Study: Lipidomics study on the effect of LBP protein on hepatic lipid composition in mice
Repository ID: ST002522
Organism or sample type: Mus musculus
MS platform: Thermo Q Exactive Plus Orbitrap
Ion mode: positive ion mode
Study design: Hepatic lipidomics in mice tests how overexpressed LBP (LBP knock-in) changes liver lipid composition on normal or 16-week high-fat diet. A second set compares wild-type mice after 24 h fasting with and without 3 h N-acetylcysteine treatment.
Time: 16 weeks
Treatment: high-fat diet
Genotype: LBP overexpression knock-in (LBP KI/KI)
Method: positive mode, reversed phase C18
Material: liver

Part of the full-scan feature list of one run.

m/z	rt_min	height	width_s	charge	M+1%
830.0776	10.26	6.2e5	5	2	84
854.6399	10.26	5.2e5	6	-	-
869.6531	10.26	5.1e5	6	-	-
858.6008	10.29	1.3e6	6	1	47
820.5869	10.29	1.1e6	4	2	98
968.5628	10.29	5.7e5	6	-	-
783.6405	10.29	5.1e5	4	-	-
890.5438	10.31	7.8e5	4	-	-
790.5642	10.31	7.6e5	7	1	56
952.5344	10.31	2.1e5	5	-	-
587.4698	10.33	7.5e5	8	1	43
582.5115	10.33	2.1e5	7	-	-
288.9231	10.35	5.1e5	7	-	-
226.9524	10.35	3.8e5	5	-	-
609.4559	10.35	3.1e5	15	-	-
304.8956	10.35	2.1e5	5	-	-
223.1702	10.35	1.6e5	7	-	-
663.4992	10.37	2.2e6	5	-	-
520.5112	10.37	2.0e6	7	1	37
658.5440	10.37	1.7e6	7	1	43
220.9356	10.37	1.8e5	5	-	-
519.4103	10.37	1.4e5	5	-	-
821.5909	10.42	5.6e5	9	-	-
893.5619	10.42	5.3e5	9	-	-
1618.1834	10.42	4.7e5	6	-	-
868.5436	10.42	4.5e5	8	1	67
928.5362	10.42	4.1e5	11	-	-
922.5650	10.42	2.5e5	8	-	-
855.5818	10.42	2.2e5	8	-	-
323.2228	10.42	1.2e5	36	-	-
797.5929	10.44	2.0e6	6	2	79
1594.6854	10.44	1.3e6	5	-	-
870.5559	10.44	1.2e6	8	1	50
830.6420	10.44	8.3e5	6	1	44
1663.1721	10.44	8.1e5	5	-	-
805.5780	10.44	8.0e5	6	2	103
786.2018	10.44	7.8e5	6	-	-
723.5126	10.44	7.7e5	6	1	37
202.1431	10.44	7.5e5	8	-	-
1235.8804	10.44	7.3e5	5	2	97
1224.8834	10.44	6.9e5	6	2	98
1232.8745	10.44	6.3e5	5	-	-
1240.3550	10.44	6.2e5	5	2	197
839.5725	10.44	6.2e5	6	2	91
412.7788	10.44	5.8e5	9	2	64
748.5887	10.44	5.2e5	8	-	-
873.5644	10.44	4.7e5	6	1	51
785.5906	10.44	4.6e5	20	-	-
202.1490	10.44	4.3e5	6	-	-
954.5177	10.44	4.2e5	8	1	39
847.5573	10.44	4.1e5	5	2	146
881.5498	10.44	3.9e5	6	-	-
842.5820	10.44	3.9e5	5	2	124
1230.8635	10.44	3.8e5	5	2	77
1214.8928	10.44	3.7e5	6	-	-
1213.3829	10.44	3.3e5	5	2	153
844.6577	10.44	3.3e5	9	-	-
202.3941	10.44	3.3e5	9	-	-
1013.5649	10.44	2.8e5	8	-	-
327.0789	10.44	2.6e5	6	-	-
1006.5341	10.44	2.3e5	8	-	-
778.5929	10.44	2.3e5	6	-	-
995.5209	10.44	2.2e5	11	-	-
516.3921	10.44	2.1e5	37	-	-
275.2018	10.44	1.9e5	257	-	-
233.1909	10.44	1.6e5	24	-	-
219.1395	10.44	1.5e5	13	-	-
239.2014	10.44	1.4e5	12	-	-
397.3116	10.44	1.2e5	31	-	-
736.5469	10.46	1.4e6	6	1	46
707.4942	10.46	1.3e6	8	-	-
845.6526	10.46	8.0e5	9	1	35
906.5556	10.46	7.1e5	8	1	68
886.5295	10.46	5.5e5	9	1	68
938.5446	10.46	5.2e5	9	1	68
1471.0358	10.46	5.2e5	5	1	81
1012.5482	10.46	4.5e5	8	-	-
832.0833	10.46	4.0e5	5	-	-
726.4666	10.46	3.9e5	8	-	-
706.5000	10.46	3.5e5	5	-	-
996.5197	10.46	3.0e5	6	-	-
958.4803	10.46	2.9e5	9	-	-
213.1130	10.46	2.7e5	33	-	-
202.3995	10.46	2.7e5	8	-	-
237.1858	10.46	2.2e5	20	-	-
291.1966	10.46	2.1e5	347	-	-
215.1287	10.46	2.1e5	21	-	-
537.1686	10.46	2.0e5	13	-	-
1023.5077	10.46	1.9e5	9	-	-
201.1130	10.46	1.8e5	18	-	-
848.6188	10.48	1.2e6	8	1	53
701.4125	10.48	1.1e6	8	1	40
866.5422	10.48	8.9e5	9	1	55
944.5620	10.48	8.2e5	11	1	68
354.3381	10.48	3.3e5	294	-	-
536.1679	10.48	2.7e5	40	-	-
329.2332	10.48	1.9e5	17	-	-
271.1913	10.48	1.9e5	13	-	-
265.2173	10.48	1.9e5	118	-	-
344.2808	10.48	1.6e5	30	-	-
